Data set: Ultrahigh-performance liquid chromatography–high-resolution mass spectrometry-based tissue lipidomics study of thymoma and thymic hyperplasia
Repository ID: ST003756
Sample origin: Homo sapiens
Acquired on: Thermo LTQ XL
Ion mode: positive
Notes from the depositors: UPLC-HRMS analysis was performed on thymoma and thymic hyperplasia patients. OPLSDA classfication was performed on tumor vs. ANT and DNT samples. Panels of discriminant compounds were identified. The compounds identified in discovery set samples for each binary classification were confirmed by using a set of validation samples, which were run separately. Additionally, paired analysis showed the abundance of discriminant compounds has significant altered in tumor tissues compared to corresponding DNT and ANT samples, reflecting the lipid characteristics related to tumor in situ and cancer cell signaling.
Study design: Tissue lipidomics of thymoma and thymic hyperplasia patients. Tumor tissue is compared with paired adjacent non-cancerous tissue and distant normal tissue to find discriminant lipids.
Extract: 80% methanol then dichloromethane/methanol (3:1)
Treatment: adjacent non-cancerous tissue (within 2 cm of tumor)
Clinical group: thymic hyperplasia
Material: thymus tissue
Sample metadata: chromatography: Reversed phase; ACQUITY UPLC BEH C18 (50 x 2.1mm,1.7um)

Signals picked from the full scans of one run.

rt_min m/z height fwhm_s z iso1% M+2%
1.14 621.512 3.2e4 5 - - -
1.14 597.514 3.1e4 7 - - -
1.14 639.560 2.5e4 5 - - -
1.14 663.560 2.5e4 5 - - -
1.14 568.426 1.8e4 12 - - -
1.14 621.487 1.1e4 6 - - -
1.15 134.045 8.9e4 12 - - -
1.15 722.152 4.9e4 7 2 115 -
1.15 710.152 2.9e4 7 - - -
1.15 582.017 2.4e4 7 - - -
1.15 854.798 1.6e4 6 2 151 -
1.15 569.514 1.6e4 6 - - -
1.15 282.237 1.4e4 11 - - -
1.15 605.508 1.2e4 4 - - -
1.15 304.254 1.1e4 5 - - -
1.17 937.753 8.7e4 5 1 60 -
1.17 273.291 5.9e4 11 - - -
1.17 707.623 5.8e4 11 1 51 -
1.17 563.618 5.2e4 8 1 36 -
1.17 850.786 4.3e4 9 2 137 -
1.17 200.176 3.7e4 7 - - -
1.17 301.313 3.2e4 11 - - -
1.17 563.467 3.1e4 9 - - -
1.17 722.663 3.0e4 7 - - -
1.17 386.354 2.7e4 36 - - -
1.17 751.692 2.6e4 8 - - -
1.17 564.510 2.4e4 4 - - -
1.17 714.161 2.2e4 4 2 108 -
1.17 843.304 2.0e4 7 - - -
1.17 382.331 1.8e4 19 - - -
1.17 606.520 1.8e4 4 - - -
1.17 959.815 1.7e4 9 - - -
1.17 581.516 1.7e4 7 - - -
1.17 480.404 1.3e4 8 - - -
1.17 387.180 1.2e4 4 - - -
1.18 283.742 7.6e4 10 - - -
1.18 198.310 6.7e4 4 - - -
1.18 693.571 6.3e4 10 - - -
1.18 862.786 5.3e4 6 2 132 -
1.18 723.545 4.2e4 9 - - -
1.18 398.435 4.0e4 6 - - -
1.18 725.672 3.1e4 4 2 99 -
1.18 190.106 2.4e4 6 - - -
1.18 1001.817 2.2e4 7 1 78 -
1.18 767.493 2.2e4 7 - - -
1.18 470.373 2.0e4 11 - - -
1.18 583.509 2.0e4 9 1 51 -
1.18 1015.834 2.0e4 8 - - -
1.18 564.609 2.0e4 9 - - -
1.18 412.378 2.0e4 11 - - -
1.18 728.151 1.9e4 6 - - -
1.18 921.758 1.9e4 11 - - -
1.18 697.078 1.8e4 7 - - -
1.18 958.812 1.6e4 6 - - -
1.18 410.311 1.5e4 11 - - -
1.18 588.506 1.3e4 11 - - -
1.18 601.506 1.3e4 7 - - -
1.20 564.579 6.9e4 7 - - -
1.20 564.533 6.6e4 10 - - -
1.20 532.227 5.6e4 7 - - -
1.20 327.337 5.4e4 9 - - -
1.20 902.768 5.0e4 10 1 63 39
1.20 228.196 4.2e4 12 - - -
1.20 710.653 3.7e4 6 - - -
1.20 507.311 3.4e4 7 - - -
1.20 715.149 3.1e4 9 2 103 -
1.20 429.367 3.0e4 6 - - -
1.20 283.291 2.5e4 11 - - -
1.20 891.826 2.3e4 11 1 72 -
1.20 141.140 2.2e4 9 - - -
1.20 504.233 2.1e4 11 - - -
1.20 734.561 2.0e4 9 - - -
1.20 350.254 1.8e4 12 - - -
1.20 639.470 1.8e4 8 - - -
1.20 634.060 1.7e4 8 - - -
1.20 891.769 1.7e4 6 - - -
1.20 247.233 1.7e4 13 - - -
1.20 1094.770 1.6e4 10 - - -
1.20 701.508 1.6e4 11 - - -
1.20 384.359 1.6e4 14 - - -
1.20 241.521 1.4e4 4 - - -
1.20 283.839 1.2e4 10 - - -
1.21 140.890 4.3e4 10 - - -
1.21 1199.059 4.1e4 7 - - -
1.21 564.509 3.1e4 6 - - -
1.21 273.494 2.9e4 13 - - -
1.21 945.771 2.6e4 5 - - -
1.21 902.778 2.5e4 5 - - -
1.21 774.194 2.4e4 5 2 76 -
1.21 341.316 1.6e4 10 - - -
1.21 722.625 1.6e4 7 - - -
1.21 265.252 1.5e4 9 - - -
1.21 247.237 1.4e4 9 - - -
1.21 720.545 1.3e4 12 - - -
1.21 984.732 1.1e4 7 - - -
1.23 785.503 7.9e4 8 1 45 -
1.23 282.291 6.5e4 13 1 18 -
1.23 101.978 6.4e4 4 - - -
1.23 282.266 6.4e4 12 - - -
1.23 200.177 4.8e4 6 - - -
1.23 244.191 4.0e4 8 - - -
1.23 344.262 4.0e4 7 - - -
1.23 582.499 3.7e4 5 - - -
1.23 741.168 3.6e4 7 2 76 -
1.23 282.314 3.6e4 9 - - -
1.23 563.479 3.5e4 9 - - -
1.23 563.645 3.4e4 8 - - -
1.23 338.330 3.1e4 6 1 35 -
1.23 694.574 3.1e4 8 - - -
1.23 903.769 2.8e4 10 1 69 62
1.23 282.255 2.8e4 11 - - -
1.23 623.545 2.8e4 6 - - -
1.23 283.274 2.5e4 10 - - -
1.23 247.230 2.1e4 6 - - -
1.23 725.152 2.1e4 6 2 56 -
1.23 945.763 2.0e4 9 1 91 -
1.23 636.512 1.9e4 7 - - -
1.23 858.313 1.7e4 6 - - -
1.23 806.662 1.5e4 5 - - -
1.23 384.339 1.5e4 14 - - -
1.23 315.455 1.4e4 4 - - -
1.23 570.019 1.4e4 7 - - -
1.23 300.303 1.3e4 11 - - -
1.23 751.196 1.3e4 8 - - -
1.23 565.109 1.0e4 8 - - -
1.24 913.754 7.6e4 6 1 63 25
1.24 963.790 7.1e4 6 1 45 -
1.24 198.305 7.0e4 5 - - -
1.24 563.593 6.4e4 11 1 41 -
1.24 282.295 6.3e4 10 - - -
1.24 637.473 5.5e4 10 1 34 -
1.24 1198.025 5.2e4 5 1 77 -
1.24 996.763 5.1e4 6 1 45 -
1.24 723.641 5.0e4 8 - - -
1.24 156.077 4.5e4 10 - - -
1.24 857.809 3.9e4 8 - - -
1.24 723.123 3.7e4 7 2 116 -
1.24 282.298 3.6e4 11 - - -
1.24 283.277 3.3e4 10 - - -
1.24 574.520 3.2e4 7 2 61 -
1.24 715.489 3.1e4 8 1 43 -
1.24 892.328 3.1e4 8 2 54 -
1.24 582.985 2.8e4 4 - - -
1.24 299.313 2.8e4 10 - - -
1.24 367.235 2.7e4 10 - - -
1.24 800.698 2.6e4 12 - - -
1.24 664.492 2.1e4 7 - - -
1.24 534.437 2.0e4 5 - - -
1.24 633.556 2.0e4 9 - - -
1.24 904.764 1.8e4 13 - - -
1.24 574.996 1.8e4 8 - - -
1.24 966.790 1.7e4 5 - - -
1.24 576.536 1.7e4 7 - - -
1.24 198.386 1.6e4 5 - - -
1.24 500.210 1.6e4 11 - - -
1.24 265.248 1.5e4 11 - - -
1.24 747.664 1.5e4 5 - - -
1.24 915.790 1.4e4 10 - - -
1.24 591.573 1.3e4 13 - - -
1.24 386.326 1.3e4 6 - - -
1.24 750.493 1.2e4 5 - - -
1.24 190.832 9.3e3 8 - - -
1.25 582.510 2.6e4 11 2 110 -
1.25 288.287 2.5e4 12 - - -
1.25 282.306 2.4e4 9 - - -
1.25 665.617 2.3e4 6 - - -
1.25 306.268 2.1e4 10 - - -
1.25 587.504 1.5e4 9 - - -
1.25 764.661 1.4e4 9 - - -
1.25 340.394 1.0e4 4 - - -
1.27 282.317 2.2e4 11 - - -
1.27 309.298 2.2e4 8 - - -
1.27 602.462 1.5e4 7 - - -
1.28 200.180 3.0e4 7 - - -
1.28 339.345 2.1e4 29 - - -
1.28 876.802 1.4e4 6 - - -
1.28 200.182 1.2e4 6 - - -
1.28 709.299 9.2e3 4 - - -
1.30 325.321 1.6e4 9 - - -
1.30 472.357 1.6e4 22 - - -
1.30 330.277 1.1e4 7 - - -
1.30 943.799 9.3e3 5 - - -
1.31 422.303 5.8e4 12 1 25 -
1.31 438.240 1.0e4 9 - - -
1.31 410.245 8.4e3 11 - - -
1.33 767.686 2.0e4 16 1 51 -
1.33 559.426 9.9e3 8 - - -
1.34 308.295 9.1e4 11 - - -
1.34 551.551 1.5e4 7 - - -
1.34 558.415 1.2e4 7 1 50 -
1.34 384.360 1.2e4 13 - - -
1.34 270.280 1.2e4 10 - - -
1.36 296.295 4.3e4 16 - - -
1.36 427.470 1.1e4 6 - - -
1.36 615.581 9.3e3 8 - - -
1.36 572.441 8.0e3 5 - - -
1.36 559.457 7.8e3 4 - - -
1.37 458.305 3.3e4 20 - - -
1.37 198.307 1.9e4 7 - - -
1.37 444.362 1.9e4 21 - - -
